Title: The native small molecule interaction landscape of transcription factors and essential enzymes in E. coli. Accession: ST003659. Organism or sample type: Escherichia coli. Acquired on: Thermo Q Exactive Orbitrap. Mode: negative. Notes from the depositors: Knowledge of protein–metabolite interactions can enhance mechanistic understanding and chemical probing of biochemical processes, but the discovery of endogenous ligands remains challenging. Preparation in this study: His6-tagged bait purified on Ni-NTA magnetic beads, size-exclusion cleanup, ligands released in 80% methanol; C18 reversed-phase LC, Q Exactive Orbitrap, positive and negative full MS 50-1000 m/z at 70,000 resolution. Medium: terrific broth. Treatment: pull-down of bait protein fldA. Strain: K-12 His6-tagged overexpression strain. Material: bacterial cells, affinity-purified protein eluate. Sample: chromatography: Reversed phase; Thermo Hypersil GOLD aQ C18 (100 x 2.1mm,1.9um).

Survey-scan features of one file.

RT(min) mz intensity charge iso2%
0.68 193.910 1.3e4 - -
0.68 191.070 1.3e4 - -
0.68 148.039 9.8e3 - -
0.68 224.915 9.3e3 - -
0.70 284.867 1.5e4 - -
0.70 158.943 1.1e4 - -
0.70 151.987 1.1e4 - -
0.70 426.836 9.6e3 - -
0.72 208.934 1.4e4 - -
0.72 181.122 1.0e4 - -
0.72 231.005 9.1e3 - -
0.75 202.952 1.4e4 - -
0.75 492.808 1.2e4 - -
0.75 134.060 1.1e4 - -
0.75 311.222 1.1e4 - -
0.75 158.920 1.1e4 - -
0.75 207.066 8.6e3 - -
0.77 200.136 1.2e4 - -
0.77 277.144 1.1e4 - -
0.79 171.977 1.2e4 - -
0.81 241.976 4.6e4 - -
0.81 251.128 1.2e4 - -
0.83 123.055 9.1e3 - -
0.91 369.176 1.2e5 - -
0.91 387.187 5.9e4 - -
0.93 180.980 1.2e5 - -
0.93 197.894 1.1e5 - -
0.93 226.800 1.1e5 - -
0.93 203.019 1.1e5 - -
0.93 189.003 1.1e5 - -
0.93 161.008 9.9e4 - -
0.93 124.039 9.3e4 - -
0.93 149.951 9.3e4 - -
0.93 353.145 8.8e4 - -
0.93 112.014 8.7e4 - -
0.93 234.913 8.7e4 - -
0.93 253.002 8.6e4 - -
0.93 263.077 8.1e4 - -
0.93 118.997 8.0e4 - -
0.93 181.017 5.9e4 - -
0.95 169.050 1.2e5 - -
0.95 165.022 1.2e5 - -
0.95 216.087 1.2e5 - -
0.95 158.020 1.2e5 - -
0.95 182.081 1.2e5 - -
0.95 261.098 1.1e5 - -
0.95 167.034 1.1e5 - -
0.95 229.071 1.1e5 - -
0.95 309.119 1.1e5 - -
0.95 323.134 1.1e5 - -
0.95 105.000 1.1e5 - -
0.95 139.002 1.1e5 - -
0.95 184.061 1.1e5 - -
0.95 325.150 9.7e4 - -
0.95 166.050 9.2e4 - -
0.95 337.150 8.8e4 - -
0.95 114.018 8.3e4 - -
0.95 263.113 7.5e4 - -
0.95 183.029 7.5e4 - -
0.95 140.034 6.8e4 - -
0.97 154.086 1.2e5 - -
0.97 243.087 1.1e5 - -
0.97 275.113 1.1e5 - -
0.97 255.088 1.1e5 - -
0.97 201.112 1.1e5 - -
0.97 159.102 1.0e5 - -
0.97 246.073 1.0e5 - -
0.97 257.103 9.6e4 - -
0.97 273.098 9.5e4 - -
0.97 196.097 8.4e4 - -
0.97 183.065 7.9e4 - -
0.97 241.997 7.4e4 - -
0.99 165.055 1.2e5 - -
0.99 160.896 1.2e5 - -
0.99 317.160 1.1e5 - -
0.99 273.134 1.1e5 - -
0.99 229.108 8.3e4 - -
0.99 295.818 8.0e4 - -
0.99 257.139 7.6e4 - -
1.01 253.082 9.0e4 - -
1.01 115.919 8.9e4 - -
1.01 239.128 7.2e4 - -
1.07 675.769 1.3e5 - -
1.07 145.086 1.2e5 - -
1.07 638.847 1.2e5 - -
1.09 785.776 1.2e5 - -
1.09 857.376 1.2e5 - -
1.09 164.977 1.1e5 - -
1.11 569.804 1.3e5 - -
1.11 1182.608 1.3e5 - -
1.11 736.748 1.2e5 - -
1.11 270.920 1.1e5 - -
1.11 125.991 1.1e5 - -
1.11 800.762 1.0e5 - -
1.13 134.972 1.1e5 - -
1.13 124.982 1.0e5 - -
1.13 147.065 9.8e4 - -
1.17 246.897 1.2e5 - -
1.19 500.816 1.2e5 - -
1.19 438.860 1.1e5 - -
